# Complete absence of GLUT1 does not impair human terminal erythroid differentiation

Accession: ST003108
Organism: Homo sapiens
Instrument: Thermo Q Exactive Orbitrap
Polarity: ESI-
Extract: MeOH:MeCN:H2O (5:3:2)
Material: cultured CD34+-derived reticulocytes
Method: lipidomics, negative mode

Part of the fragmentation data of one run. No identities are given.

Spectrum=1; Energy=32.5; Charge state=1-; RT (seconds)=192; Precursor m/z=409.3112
ProductMz, rel. int. %
409.311, 100
92.102, 12
92.097, 6
287.188, 5
338.236, 4
254.871, 4
75.918, 4

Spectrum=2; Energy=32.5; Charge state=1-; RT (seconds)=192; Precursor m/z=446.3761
ProductMz, rel. int. %
446.376, 100
163.074, 24
162.068, 19
178.095, 12
177.091, 12
61.987, 7
274.897, 7
131.073, 6

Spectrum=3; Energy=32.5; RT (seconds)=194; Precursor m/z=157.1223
ProductMz, rel. int. %
157.122, 100
113.925, 57
59.012, 21
98.938, 18
113.096, 8
92.098, 6
92.104, 6
113.059, 4
114.933, 3
143.004, 3

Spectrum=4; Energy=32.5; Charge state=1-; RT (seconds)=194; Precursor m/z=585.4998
ProductMz, rel. int. %
585.500, 100
325.323, 79
367.332, 66
101.071, 42
360.311, 31
435.182, 30
336.866, 30
549.886, 27
219.840, 27
91.965, 25

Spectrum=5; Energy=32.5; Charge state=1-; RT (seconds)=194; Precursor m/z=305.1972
ProductMz, rel. int. %
219.087, 100
305.198, 96
289.166, 52
141.017, 14
106.946, 13
136.971, 13

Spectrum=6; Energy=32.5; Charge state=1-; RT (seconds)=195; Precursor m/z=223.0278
ProductMz, rel. int. %
223.028, 100
92.102, 21
149.008, 6
61.987, 6
59.012, 4
76.970, 4

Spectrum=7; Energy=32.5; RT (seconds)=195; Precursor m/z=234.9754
ProductMz, rel. int. %
59.012, 100
207.952, 7

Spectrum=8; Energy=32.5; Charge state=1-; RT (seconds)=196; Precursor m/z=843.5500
ProductMz, rel. int. %
61.987, 100
141.016, 47
59.012, 36
92.101, 18
279.233, 14
280.237, 11
281.238, 10
78.957, 5
193.817, 5
261.834, 5

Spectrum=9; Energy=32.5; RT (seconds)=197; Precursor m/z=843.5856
ProductMz, rel. int. %
61.987, 100
141.016, 56
59.012, 49
279.232, 14
280.236, 12
770.283, 7
406.118, 6
203.091, 6

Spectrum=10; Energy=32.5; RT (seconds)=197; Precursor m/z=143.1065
ProductMz, rel. int. %
143.107, 100
85.003, 16
92.098, 8
115.919, 8
99.080, 7
59.012, 7
92.104, 6
99.924, 6
71.049, 5
87.007, 3

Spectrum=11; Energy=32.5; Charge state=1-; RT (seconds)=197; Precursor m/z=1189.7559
ProductMz, rel. int. %
221.154, 100
92.102, 73
967.586, 33
277.179, 22
217.170, 21
96.944, 21
101.020, 18

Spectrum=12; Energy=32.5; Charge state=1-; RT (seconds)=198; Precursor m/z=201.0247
ProductMz, rel. int. %
59.012, 100
201.024, 12
157.035, 8
92.099, 6

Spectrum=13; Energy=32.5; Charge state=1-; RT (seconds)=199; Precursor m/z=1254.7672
ProductMz, rel. int. %
92.101, 100
812.345, 23
717.955, 21
395.032, 20
131.077, 19
555.146, 19
324.763, 18
301.076, 18
153.109, 18

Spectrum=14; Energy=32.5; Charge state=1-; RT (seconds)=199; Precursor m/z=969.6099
ProductMz, rel. int. %
92.102, 100
533.277, 54
95.013, 51
205.159, 48
751.442, 39
71.012, 31
262.943, 29
501.279, 28
410.482, 27
83.012, 25

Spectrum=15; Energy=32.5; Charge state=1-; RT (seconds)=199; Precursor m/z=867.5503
ProductMz, rel. int. %
61.987, 100
521.667, 20
666.852, 20
120.060, 17
104.978, 15
81.949, 15
70.880, 15

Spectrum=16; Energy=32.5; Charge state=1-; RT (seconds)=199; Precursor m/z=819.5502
ProductMz, rel. int. %
61.987, 100
280.236, 21
279.233, 18
281.239, 12
255.233, 8
256.236, 7
92.100, 4
257.239, 4

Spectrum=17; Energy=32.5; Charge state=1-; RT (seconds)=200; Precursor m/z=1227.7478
ProductMz, rel. int. %
92.099, 100
1195.742, 70
324.375, 67
1208.398, 67
1158.949, 66
805.337, 57

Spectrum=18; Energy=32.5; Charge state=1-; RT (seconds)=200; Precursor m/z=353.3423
ProductMz, rel. int. %
353.343, 100
92.098, 19
92.104, 17
269.138, 11
197.134, 10
221.786, 9
70.101, 7

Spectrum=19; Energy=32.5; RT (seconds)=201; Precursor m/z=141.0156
ProductMz, rel. int. %
59.012, 100

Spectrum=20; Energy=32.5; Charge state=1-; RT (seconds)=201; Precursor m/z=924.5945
ProductMz, rel. int. %
141.016, 100
92.099, 87
92.105, 31
862.101, 18
139.923, 16
299.172, 16
75.017, 14
68.088, 13
81.104, 13
82.947, 12

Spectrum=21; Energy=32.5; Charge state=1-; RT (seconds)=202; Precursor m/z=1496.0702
ProductMz, rel. int. %
303.233, 100
255.233, 51
1490.969, 32
1132.932, 30
648.497, 29
181.125, 28
282.079, 27
206.092, 27
340.208, 26

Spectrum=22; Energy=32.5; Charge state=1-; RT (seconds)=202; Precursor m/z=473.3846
ProductMz, rel. int. %
473.386, 100
219.087, 41
457.355, 34
387.275, 25
92.102, 15
92.096, 6
432.915, 6
192.926, 5
50.025, 4
96.956, 4

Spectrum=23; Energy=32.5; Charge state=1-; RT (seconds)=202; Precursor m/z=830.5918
ProductMz, rel. int. %
279.233, 100
269.249, 45
59.012, 14
92.102, 14
281.248, 5
439.850, 5
457.339, 5
784.839, 5
324.070, 4
170.980, 4

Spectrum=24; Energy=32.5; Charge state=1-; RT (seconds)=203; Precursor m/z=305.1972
ProductMz, rel. int. %
219.087, 100
305.198, 60
289.167, 52
92.101, 11
228.134, 9
53.927, 7

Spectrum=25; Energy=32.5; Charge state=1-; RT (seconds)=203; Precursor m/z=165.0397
ProductMz, rel. int. %
149.008, 100
165.040, 18
121.028, 10
92.100, 8
74.989, 6

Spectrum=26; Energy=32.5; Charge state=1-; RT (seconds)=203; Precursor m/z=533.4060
ProductMz, rel. int. %
59.012, 100
473.385, 74
457.353, 19
219.086, 17
387.276, 8
366.370, 4
389.656, 4
470.179, 4

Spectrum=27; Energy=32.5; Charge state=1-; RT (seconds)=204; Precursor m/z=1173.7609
ProductMz, rel. int. %
1173.761, 100
257.154, 61
92.102, 18
387.217, 15
277.182, 11
605.383, 8
1093.860, 7
402.029, 6
257.277, 6
99.067, 6

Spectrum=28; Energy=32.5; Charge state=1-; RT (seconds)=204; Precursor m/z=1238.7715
ProductMz, rel. int. %
92.104, 100
92.098, 86
756.125, 52
424.291, 51
239.955, 50
642.339, 46
756.407, 45
177.213, 44

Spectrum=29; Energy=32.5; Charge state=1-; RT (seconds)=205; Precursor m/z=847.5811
ProductMz, rel. int. %
61.987, 100
280.236, 10
279.233, 9
281.240, 8
282.250, 5

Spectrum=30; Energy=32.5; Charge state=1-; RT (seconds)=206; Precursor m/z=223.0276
ProductMz, rel. int. %
223.028, 100
74.989, 7
92.102, 6
149.008, 3
156.157, 2
199.812, 2
69.090, 2
136.149, 2
186.115, 2
167.979, 2

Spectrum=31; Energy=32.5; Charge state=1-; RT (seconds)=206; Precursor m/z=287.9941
ProductMz, rel. int. %
59.012, 100
203.972, 8
92.099, 5
189.171, 4
227.972, 4

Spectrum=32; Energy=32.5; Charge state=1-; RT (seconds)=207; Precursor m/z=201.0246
ProductMz, rel. int. %
59.012, 100
201.024, 15
157.035, 9

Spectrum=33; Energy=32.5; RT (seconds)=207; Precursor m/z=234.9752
ProductMz, rel. int. %
59.012, 100
207.952, 7

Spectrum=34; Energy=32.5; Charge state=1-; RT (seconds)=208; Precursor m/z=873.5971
ProductMz, rel. int. %
61.987, 100
497.986, 12
497.429, 11
454.286, 11
132.961, 10

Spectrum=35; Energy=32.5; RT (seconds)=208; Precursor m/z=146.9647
ProductMz, rel. int. %
61.987, 100

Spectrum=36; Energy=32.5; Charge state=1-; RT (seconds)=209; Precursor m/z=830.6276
ProductMz, rel. int. %
281.249, 100
279.232, 23
59.012, 14
756.603, 13
438.851, 8
762.412, 8
59.947, 5

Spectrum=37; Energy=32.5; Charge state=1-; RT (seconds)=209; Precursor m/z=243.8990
ProductMz, rel. int. %
61.987, 100
197.905, 30
92.101, 22
243.899, 19
115.919, 12
113.006, 5

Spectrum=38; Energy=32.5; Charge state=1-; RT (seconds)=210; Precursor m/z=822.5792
ProductMz, rel. int. %
281.248, 100
283.264, 33
223.110, 8
360.278, 7

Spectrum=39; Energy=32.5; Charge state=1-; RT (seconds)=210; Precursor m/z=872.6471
ProductMz, rel. int. %
61.987, 100
281.248, 28
307.264, 17
309.280, 15
92.099, 13
168.042, 11
412.128, 11
92.103, 10
335.212, 9
78.958, 9

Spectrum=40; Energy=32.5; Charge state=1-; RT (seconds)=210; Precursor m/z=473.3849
ProductMz, rel. int. %
473.385, 100
219.087, 51
457.353, 44
387.273, 40
336.866, 24
224.087, 23
98.051, 21
159.183, 21
95.127, 19

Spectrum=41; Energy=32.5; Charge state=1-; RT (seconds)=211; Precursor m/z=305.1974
ProductMz, rel. int. %
305.197, 100
219.087, 91
289.167, 68
141.015, 17
92.102, 15
59.012, 13

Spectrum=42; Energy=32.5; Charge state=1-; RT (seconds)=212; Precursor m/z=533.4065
ProductMz, rel. int. %
59.012, 100
473.386, 57
219.088, 17
156.147, 15
163.799, 14
457.348, 14
145.084, 14
167.092, 13
93.978, 12

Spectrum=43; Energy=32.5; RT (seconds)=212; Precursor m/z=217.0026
ProductMz, rel. int. %
59.012, 100
61.987, 51
174.991, 39
170.886, 27
217.002, 18

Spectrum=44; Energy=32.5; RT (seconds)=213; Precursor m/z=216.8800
ProductMz, rel. int. %
59.012, 100
61.987, 67
174.991, 45
170.886, 36
216.880, 6

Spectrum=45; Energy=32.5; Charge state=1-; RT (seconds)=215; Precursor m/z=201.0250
ProductMz, rel. int. %
59.012, 100
201.025, 13
157.035, 7
61.987, 4

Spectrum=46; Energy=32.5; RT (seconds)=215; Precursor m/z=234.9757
ProductMz, rel. int. %
59.012, 100
207.952, 7

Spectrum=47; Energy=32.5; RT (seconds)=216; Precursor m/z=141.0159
ProductMz, rel. int. %
59.012, 100

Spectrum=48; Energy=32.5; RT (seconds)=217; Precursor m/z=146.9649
ProductMz, rel. int. %
61.987, 100

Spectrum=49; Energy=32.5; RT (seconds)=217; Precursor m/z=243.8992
ProductMz, rel. int. %
61.987, 100
197.906, 30
243.899, 15

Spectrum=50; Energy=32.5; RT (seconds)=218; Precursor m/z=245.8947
ProductMz, rel. int. %
61.987, 100
199.901, 29
245.894, 12

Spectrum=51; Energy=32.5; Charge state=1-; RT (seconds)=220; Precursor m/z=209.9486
ProductMz, rel. int. %
61.987, 100
209.948, 41

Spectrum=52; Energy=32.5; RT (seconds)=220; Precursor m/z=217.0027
ProductMz, rel. int. %
59.012, 100
61.987, 79
170.886, 42
174.992, 34
217.003, 19

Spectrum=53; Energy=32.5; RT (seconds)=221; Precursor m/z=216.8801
ProductMz, rel. int. %
59.012, 100
61.987, 87
170.886, 46
174.991, 34
216.879, 9
115.919, 4

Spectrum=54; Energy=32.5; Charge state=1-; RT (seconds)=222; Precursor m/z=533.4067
ProductMz, rel. int. %
59.012, 100
473.387, 66
424.290, 16
232.939, 15
92.102, 15
319.218, 14
338.145, 13
110.000, 12
62.988, 11
72.946, 11

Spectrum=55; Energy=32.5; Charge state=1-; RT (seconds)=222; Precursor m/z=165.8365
ProductMz, rel. int. %
165.836, 100
150.008, 5
65.089, 3
149.129, 3

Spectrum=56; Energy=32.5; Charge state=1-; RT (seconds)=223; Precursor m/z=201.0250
ProductMz, rel. int. %
59.012, 100
201.025, 18
61.987, 8
157.035, 8
99.924, 4

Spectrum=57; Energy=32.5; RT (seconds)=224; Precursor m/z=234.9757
ProductMz, rel. int. %
59.012, 100
207.952, 6

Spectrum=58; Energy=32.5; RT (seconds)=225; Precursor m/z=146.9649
ProductMz, rel. int. %
61.987, 100

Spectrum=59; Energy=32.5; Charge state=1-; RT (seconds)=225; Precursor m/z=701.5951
ProductMz, rel. int. %
59.012, 100
641.573, 54
387.274, 21
54.903, 16
107.075, 13
123.075, 13
77.878, 12
82.087, 11

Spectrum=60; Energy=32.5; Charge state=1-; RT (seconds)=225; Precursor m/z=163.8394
ProductMz, rel. int. %
163.839, 100
134.022, 4
54.402, 2
69.109, 2
51.384, 2

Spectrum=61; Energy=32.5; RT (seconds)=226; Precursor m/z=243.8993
ProductMz, rel. int. %
61.987, 100
197.906, 31
243.899, 12

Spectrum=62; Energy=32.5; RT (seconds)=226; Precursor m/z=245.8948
ProductMz, rel. int. %
61.987, 100
199.901, 25
245.894, 12

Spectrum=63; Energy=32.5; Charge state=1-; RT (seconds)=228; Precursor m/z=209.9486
ProductMz, rel. int. %
61.987, 100
209.948, 47

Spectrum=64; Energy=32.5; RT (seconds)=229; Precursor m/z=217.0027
ProductMz, rel. int. %
59.012, 100
61.987, 81
170.886, 48
174.991, 38
217.002, 19

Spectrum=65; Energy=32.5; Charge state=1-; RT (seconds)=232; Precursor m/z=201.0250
ProductMz, rel. int. %
59.012, 100
201.025, 19
61.987, 14
157.034, 9

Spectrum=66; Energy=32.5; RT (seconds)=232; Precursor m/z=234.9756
ProductMz, rel. int. %
59.012, 100
207.951, 7
148.938, 4

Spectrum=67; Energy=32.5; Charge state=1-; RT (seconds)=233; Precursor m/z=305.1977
ProductMz, rel. int. %
219.087, 100
305.197, 89
289.166, 58
59.012, 21
141.015, 18

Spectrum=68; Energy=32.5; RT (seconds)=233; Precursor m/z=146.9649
ProductMz, rel. int. %
61.987, 100

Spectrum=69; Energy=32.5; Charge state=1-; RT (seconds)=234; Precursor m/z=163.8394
ProductMz, rel. int. %
163.839, 100
134.022, 2
52.974, 2
64.182, 2

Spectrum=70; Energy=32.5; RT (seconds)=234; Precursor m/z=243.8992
ProductMz, rel. int. %
61.987, 100
197.906, 32
243.899, 11

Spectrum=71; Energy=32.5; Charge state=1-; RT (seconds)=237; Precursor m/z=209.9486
ProductMz, rel. int. %
61.987, 100
209.948, 43

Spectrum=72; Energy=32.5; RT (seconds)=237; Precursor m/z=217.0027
ProductMz, rel. int. %
59.012, 100
61.987, 78
170.886, 47
174.991, 38
217.002, 20

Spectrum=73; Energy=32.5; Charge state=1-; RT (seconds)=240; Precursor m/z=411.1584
ProductMz, rel. int. %
220.750, 100
252.273, 95
407.697, 83
405.954, 79
77.911, 78

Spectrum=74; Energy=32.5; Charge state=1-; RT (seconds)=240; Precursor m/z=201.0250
ProductMz, rel. int. %
59.012, 100
201.025, 16
61.987, 11
157.035, 9

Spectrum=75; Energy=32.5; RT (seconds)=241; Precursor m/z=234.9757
ProductMz, rel. int. %
59.012, 100
207.951, 7

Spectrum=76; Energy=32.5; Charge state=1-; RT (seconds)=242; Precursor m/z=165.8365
ProductMz, rel. int. %
165.836, 100
116.537, 2
129.880, 2
84.352, 2
150.008, 2
67.850, 2
67.787, 1

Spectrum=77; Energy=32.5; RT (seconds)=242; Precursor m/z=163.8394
ProductMz, rel. int. %
163.839, 100
84.768, 2
97.187, 2
100.609, 2
57.656, 2
144.735, 2
50.275, 2
54.873, 1

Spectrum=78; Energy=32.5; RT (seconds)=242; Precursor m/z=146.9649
ProductMz, rel. int. %
61.987, 100

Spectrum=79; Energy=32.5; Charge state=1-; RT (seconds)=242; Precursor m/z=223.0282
ProductMz, rel. int. %
223.028, 100
61.987, 37
59.012, 26
70.944, 10
92.101, 8
108.880, 8
141.015, 7
132.898, 7
120.899, 6
113.000, 6

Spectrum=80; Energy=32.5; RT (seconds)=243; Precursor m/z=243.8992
ProductMz, rel. int. %
61.987, 100
197.906, 34
243.899, 16

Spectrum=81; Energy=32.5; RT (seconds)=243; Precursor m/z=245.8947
ProductMz, rel. int. %
61.987, 100
199.901, 30
245.895, 12

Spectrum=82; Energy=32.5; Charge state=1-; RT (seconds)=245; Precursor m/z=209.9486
ProductMz, rel. int. %
61.987, 100
209.948, 43

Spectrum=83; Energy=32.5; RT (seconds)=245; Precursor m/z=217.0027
ProductMz, rel. int. %
59.012, 100
61.987, 81
170.886, 40
174.991, 39
217.003, 20

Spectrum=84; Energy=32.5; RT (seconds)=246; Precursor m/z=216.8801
ProductMz, rel. int. %
59.012, 100
61.987, 86
170.886, 38
174.991, 35
216.880, 8

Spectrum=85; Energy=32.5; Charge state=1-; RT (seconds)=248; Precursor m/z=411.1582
ProductMz, rel. int. %
297.798, 100
210.454, 96
73.133, 87
110.295, 85
151.395, 83
84.116, 82
62.546, 79
50.053, 78
63.131, 78
51.715, 75

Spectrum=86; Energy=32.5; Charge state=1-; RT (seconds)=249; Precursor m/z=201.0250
ProductMz, rel. int. %
59.012, 100
61.987, 13
201.025, 12
157.035, 8

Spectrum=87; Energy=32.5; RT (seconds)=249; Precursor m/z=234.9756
ProductMz, rel. int. %
59.012, 100
207.952, 7

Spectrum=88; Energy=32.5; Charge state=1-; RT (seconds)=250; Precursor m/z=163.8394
ProductMz, rel. int. %
163.839, 100
112.706, 2
129.535, 2
81.833, 2
73.122, 2
61.006, 2
103.369, 2
80.675, 2
51.016, 2

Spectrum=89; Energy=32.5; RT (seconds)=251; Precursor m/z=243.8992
ProductMz, rel. int. %
61.987, 100
197.906, 34
243.899, 16

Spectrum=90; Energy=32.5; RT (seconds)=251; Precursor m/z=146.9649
ProductMz, rel. int. %
61.987, 100

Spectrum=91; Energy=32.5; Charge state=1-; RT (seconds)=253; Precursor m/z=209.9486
ProductMz, rel. int. %
61.987, 100
209.948, 42

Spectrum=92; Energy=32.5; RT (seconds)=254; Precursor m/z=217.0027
ProductMz, rel. int. %
59.012, 100
61.987, 71
170.886, 42
174.991, 37
217.002, 16

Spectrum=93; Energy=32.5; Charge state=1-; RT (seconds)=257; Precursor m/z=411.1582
ProductMz, rel. int. %
184.370, 100
111.023, 99
79.860, 92
101.433, 92
63.829, 88

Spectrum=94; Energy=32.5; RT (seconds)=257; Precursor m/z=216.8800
ProductMz, rel. int. %
59.012, 100
61.987, 81
170.886, 44
174.991, 40
216.880, 10

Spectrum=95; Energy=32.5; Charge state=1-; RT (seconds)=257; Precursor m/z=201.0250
ProductMz, rel. int. %
59.012, 100
201.025, 18
61.987, 12
157.034, 8
99.924, 7

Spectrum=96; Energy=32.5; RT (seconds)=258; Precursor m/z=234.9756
ProductMz, rel. int. %
59.012, 100
207.952, 7
148.938, 4

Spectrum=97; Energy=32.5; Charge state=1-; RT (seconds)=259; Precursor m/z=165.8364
ProductMz, rel. int. %
165.836, 100
150.008, 2
116.009, 2
59.012, 1

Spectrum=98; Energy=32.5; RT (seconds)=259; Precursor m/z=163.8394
ProductMz, rel. int. %
163.839, 100
134.022, 3
108.028, 2
79.022, 1
79.081, 1

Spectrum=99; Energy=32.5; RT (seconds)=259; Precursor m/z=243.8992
ProductMz, rel. int. %
61.987, 100
197.906, 30
243.899, 14
115.919, 5

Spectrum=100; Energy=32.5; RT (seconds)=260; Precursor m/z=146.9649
ProductMz, rel. int. %
61.987, 100

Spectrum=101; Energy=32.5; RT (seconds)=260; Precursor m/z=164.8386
ProductMz, rel. int. %
164.838, 100
149.009, 31
80.964, 3
79.956, 3
91.021, 2
121.028, 2
83.023, 2
123.933, 2
54.917, 2

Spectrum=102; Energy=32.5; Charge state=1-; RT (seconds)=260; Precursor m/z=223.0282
ProductMz, rel. int. %
223.028, 100
61.987, 26
59.012, 19
141.016, 7
116.920, 7
73.947, 7
67.971, 7
70.945, 6
67.100, 5
52.064, 5

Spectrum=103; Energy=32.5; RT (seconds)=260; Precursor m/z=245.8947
ProductMz, rel. int. %
61.987, 100
199.901, 33
245.893, 15
92.101, 4

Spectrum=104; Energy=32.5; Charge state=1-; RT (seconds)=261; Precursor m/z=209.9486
ProductMz, rel. int. %
61.987, 100
209.948, 44

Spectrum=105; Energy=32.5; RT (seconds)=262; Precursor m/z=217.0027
ProductMz, rel. int. %
59.012, 100
61.987, 88
170.886, 41
174.992, 38
217.003, 20

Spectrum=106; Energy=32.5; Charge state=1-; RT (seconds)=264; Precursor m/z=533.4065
ProductMz, rel. int. %
59.012, 100
473.384, 57
92.102, 13
114.008, 11

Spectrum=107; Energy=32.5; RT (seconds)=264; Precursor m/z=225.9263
ProductMz, rel. int. %
61.987, 100
225.926, 31

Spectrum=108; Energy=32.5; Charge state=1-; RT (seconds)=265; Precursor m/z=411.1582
ProductMz, rel. int. %
323.688, 100
91.041, 89
224.054, 80
100.052, 75
77.935, 74

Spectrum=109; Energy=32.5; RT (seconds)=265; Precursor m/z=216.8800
ProductMz, rel. int. %
59.012, 100
61.987, 85
170.886, 41
174.991, 39
216.880, 9

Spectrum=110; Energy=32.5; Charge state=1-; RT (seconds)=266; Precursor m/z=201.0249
ProductMz, rel. int. %
59.012, 100
201.024, 15
61.987, 14
157.034, 8

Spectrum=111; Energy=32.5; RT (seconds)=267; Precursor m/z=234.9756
ProductMz, rel. int. %
59.012, 100
207.952, 8

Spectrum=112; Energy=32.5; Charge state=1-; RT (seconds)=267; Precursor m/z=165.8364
ProductMz, rel. int. %
165.836, 100
141.982, 2
150.012, 2
77.008, 2

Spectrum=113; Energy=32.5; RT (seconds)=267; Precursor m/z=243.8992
ProductMz, rel. int. %
61.987, 100
197.906, 30
243.899, 15

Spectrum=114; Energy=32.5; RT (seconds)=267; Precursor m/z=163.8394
ProductMz, rel. int. %
163.839, 100
125.824, 2
87.519, 2
144.787, 2
76.790, 2
128.367, 2
77.069, 2

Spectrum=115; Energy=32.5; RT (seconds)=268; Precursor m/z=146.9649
ProductMz, rel. int. %
61.987, 100

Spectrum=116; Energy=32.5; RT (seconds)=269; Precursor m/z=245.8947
ProductMz, rel. int. %
61.987, 100
199.901, 33
245.894, 18

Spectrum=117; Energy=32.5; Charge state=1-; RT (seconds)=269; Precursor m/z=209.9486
ProductMz, rel. int. %
61.987, 100
209.948, 39

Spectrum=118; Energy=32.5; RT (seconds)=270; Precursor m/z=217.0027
ProductMz, rel. int. %
59.012, 100
61.987, 77
170.886, 41
174.992, 35
217.003, 15
